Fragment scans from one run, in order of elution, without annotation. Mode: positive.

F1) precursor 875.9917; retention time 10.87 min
ProductMz	abundance
575.5051	372
575.5398	199
576.5096	1000
576.5533	130
577.5211	495
577.5532	146
578.5333	602
579.5076	211
580.5353	193
601.5110	242
601.5330	298
602.5193	842
603.5486	141
858.7675	257

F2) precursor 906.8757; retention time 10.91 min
ProductMz	abundance
576.5068	53
577.5147	202
578.5200	25
579.5266	34
603.5323	196
604.5358	702
605.5388	1000
606.5493	480
607.5576	671
608.5668	230
609.5705	290
632.5701	72
633.5769	191
889.7952	31

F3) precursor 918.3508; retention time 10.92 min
ProductMz	abundance
612.8821	87
613.8900	839
614.8929	87
619.5665	17
915.4174	9
918.3499	1000

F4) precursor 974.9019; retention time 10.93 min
ProductMz	abundance
88.1122	81
100.1135	11
126.0679	6
579.5290	38
579.5545	8
580.5477	12
703.5680	14
872.7726	56
873.7794	351
889.7534	10
892.7831	20
913.7698	15
956.8828	11
974.9090	1000

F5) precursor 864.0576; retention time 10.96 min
ProductMz	abundance
563.5375	342
564.5411	675
577.5153	110
578.5196	212
589.5524	429
590.5568	1000
603.5287	11
604.5360	31
605.5396	15
606.5401	14
846.7941	265

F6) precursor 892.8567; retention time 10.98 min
ProductMz	abundance
563.5013	35
565.5169	37
577.5179	361
579.5305	471
591.5330	1000
593.5479	847
605.5477	527
607.5649	64
619.5655	667
633.5836	28
827.6580	77
857.7100	65
875.7989	32

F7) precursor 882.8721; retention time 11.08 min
ProductMz	abundance
552.5062	41
553.5054	39
579.5318	275
580.5351	932
581.5380	1000
594.5521	27
595.5518	21
607.5605	98
608.5614	346
609.5701	421
637.5962	14

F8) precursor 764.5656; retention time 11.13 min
ProductMz	abundance
88.1146	16
102.1305	107
184.0746	10
415.0186	8
579.5342	354
616.1619	18
617.1684	174
623.4831	12
764.5674	1000

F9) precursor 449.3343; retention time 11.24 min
ProductMz	abundance
59.0620	1000
102.1289	179

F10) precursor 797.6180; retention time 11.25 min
ProductMz	abundance
309.2084	76
309.2343	25
369.2154	42
369.2305	176
369.2568	42
369.3471	522
523.4727	156
524.4599	162
524.4743	124
524.5118	33
552.5064	221
737.5743	1000
746.4979	20
755.5799	60

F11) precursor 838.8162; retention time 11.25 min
ProductMz	abundance
239.2303	12
537.4969	96
537.5231	89
551.5030	250
563.7422	19
565.5462	1000
579.5336	135
581.5427	11
593.5826	11
761.5033	13
821.7872	81
821.8265	13

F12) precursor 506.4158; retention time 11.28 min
ProductMz	abundance
88.1119	170
102.1261	18
116.1430	1000
506.4156	123

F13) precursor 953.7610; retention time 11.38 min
ProductMz	abundance
601.5156	14
846.5294	12
871.7700	1000
953.7729	619

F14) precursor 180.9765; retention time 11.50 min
ProductMz	abundance
61.0658	101
61.0722	58
62.9332	88
98.9719	221
98.9834	111
105.0305	190
105.0479	76
111.0537	78
121.1223	1000
122.9779	452
139.9264	44
140.0046	176
149.9710	45
180.9739	324

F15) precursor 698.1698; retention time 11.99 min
ProductMz	abundance
498.1402	24
521.1381	132
550.1813	10
552.1508	10
579.1396	20
594.1677	183
638.1579	1000
656.1704	53
698.1755	471

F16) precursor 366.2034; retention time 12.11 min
ProductMz	abundance
88.1132	562
127.0860	16
139.0181	20
201.0444	93
223.0662	38
223.1058	49
263.0129	19
279.0919	1000
283.1805	19
296.9146	20
324.1888	51
324.2120	21
331.2634	21
366.2012	312

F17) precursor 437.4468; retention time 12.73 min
ProductMz	abundance
88.1125	1000
149.0232	235
150.0254	67
256.9685	229
350.3400	226
377.1944	85
377.2516	480
392.2715	22
392.2937	261
402.3430	44
420.3262	293
437.4411	735

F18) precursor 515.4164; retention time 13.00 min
ProductMz	abundance
55.0208	34
88.1127	116
89.0065	29
89.1145	21
102.1288	28
115.0212	27
125.1052	20
143.0147	322
329.2136	337
413.2791	15
414.2684	182
437.2144	114
455.2211	167
515.4118	1000

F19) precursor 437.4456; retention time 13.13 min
ProductMz	abundance
88.1131	1000
102.1275	79
149.0231	308
150.0275	165
167.0343	58
256.9682	108
350.3390	147
377.1901	425
377.2547	65
392.2861	400
402.3412	68
420.3046	46
420.3296	379
437.4442	692

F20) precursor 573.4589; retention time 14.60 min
ProductMz	abundance
59.0627	259
356.2820	32
415.2798	138
453.1817	189
573.4596	1000

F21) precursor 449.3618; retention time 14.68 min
ProductMz	abundance
59.0629	1000

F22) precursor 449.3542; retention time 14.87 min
ProductMz	abundance
59.0627	1000

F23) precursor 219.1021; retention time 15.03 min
ProductMz	abundance
54.9883	65
71.9532	26
98.9757	1000
158.9962	160
159.0322	336

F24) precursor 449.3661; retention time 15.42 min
ProductMz	abundance
59.0626	1000

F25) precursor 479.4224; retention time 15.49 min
ProductMz	abundance
88.1127	1000
89.1160	233
413.2648	22

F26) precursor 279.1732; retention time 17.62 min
ProductMz	abundance
54.9884	23
98.9756	1000
121.0270	13
149.0226	286
158.0114	20
158.9947	310
159.0320	652
173.0510	13
177.0427	11
201.0457	131
205.0843	28
219.0173	26
219.0533	189
219.0892	161

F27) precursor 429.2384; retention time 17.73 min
ProductMz	abundance
88.1143	23
102.1275	23
182.9496	41
236.9351	14
264.9540	48
264.9800	33
281.0184	15
308.9576	64
325.0369	33
346.9590	78
347.0006	19
368.9773	96
384.9855	13
429.2394	1000

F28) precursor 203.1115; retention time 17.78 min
ProductMz	abundance
82.9985	1000
101.0087	688
101.9504	103
102.0920	94
102.1278	29
102.9607	35
111.0039	32
142.9769	29
143.0180	185
143.0547	737
161.0620	58
161.0936	29
161.9653	48
203.1121	285

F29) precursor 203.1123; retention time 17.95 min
ProductMz	abundance
82.9986	1000
101.0091	903
101.9571	49
102.0901	169
111.0080	28
125.0344	162
142.9688	77
143.0142	190
143.0542	808
161.0884	20
203.1099	192

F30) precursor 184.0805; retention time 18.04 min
ProductMz	abundance
82.9993	1000
83.0253	27
101.0102	451
101.9516	77
101.9605	30
124.0247	562
137.0800	27
139.0552	28
142.0588	35
142.9742	35
143.0166	28
143.0542	513
167.0694	38
184.0844	314

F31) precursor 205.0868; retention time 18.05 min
ProductMz	abundance
84.9972	1000
102.9655	148
103.0077	477
103.9713	165
105.0300	133
113.0077	69
144.0466	117
145.0104	390
145.0539	809
146.0891	78
170.9659	106
187.9912	89
188.1054	89
205.0860	440

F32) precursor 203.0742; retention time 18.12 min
ProductMz	abundance
60.0443	37
82.9989	1000
101.0084	619
101.9506	99
101.9718	29
102.0904	49
111.0039	29
142.9752	33
143.0162	220
143.0336	35
143.0547	841
144.0696	26
161.0641	61
186.0486	45

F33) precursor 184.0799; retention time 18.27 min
ProductMz	abundance
55.9575	35
82.9991	1000
84.0811	63
101.0090	334
101.9490	99
124.0248	512
125.0312	46
125.1079	40
142.0622	64
142.0932	60
142.9705	35
143.0568	433
167.1080	46
184.0801	270

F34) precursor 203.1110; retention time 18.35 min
ProductMz	abundance
60.0487	79
71.9554	67
82.9987	1000
101.0085	600
101.9511	160
101.9731	44
102.0889	55
111.0006	69
143.0177	209
143.0538	700
161.0927	109
161.9650	46
162.0055	84
203.1115	226

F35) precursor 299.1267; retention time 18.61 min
ProductMz	abundance
96.9503	153
130.9378	885
140.9643	29
153.0140	62
180.9791	49
187.0001	1000
194.9242	39
216.9497	140
236.9305	44
243.0614	378
256.9680	26
257.9689	91
280.9174	61
299.1266	583

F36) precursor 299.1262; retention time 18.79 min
ProductMz	abundance
96.9519	134
130.9376	748
140.9626	69
153.0116	64
169.0912	54
187.0002	1000
194.9251	137
216.9496	137
239.0690	92
243.0632	359
254.8501	61
257.9767	75
280.9265	142
299.1260	413

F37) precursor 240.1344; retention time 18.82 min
ProductMz	abundance
84.0789	26
85.0408	325
127.0858	695
138.9715	37
149.0202	41
156.0463	25
156.0791	27
157.9742	21
177.0566	26
180.9766	76
198.0851	102
198.1242	49
223.1035	32
240.1332	1000

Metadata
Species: Homo sapiens
Sample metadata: material: plasma
Dataset: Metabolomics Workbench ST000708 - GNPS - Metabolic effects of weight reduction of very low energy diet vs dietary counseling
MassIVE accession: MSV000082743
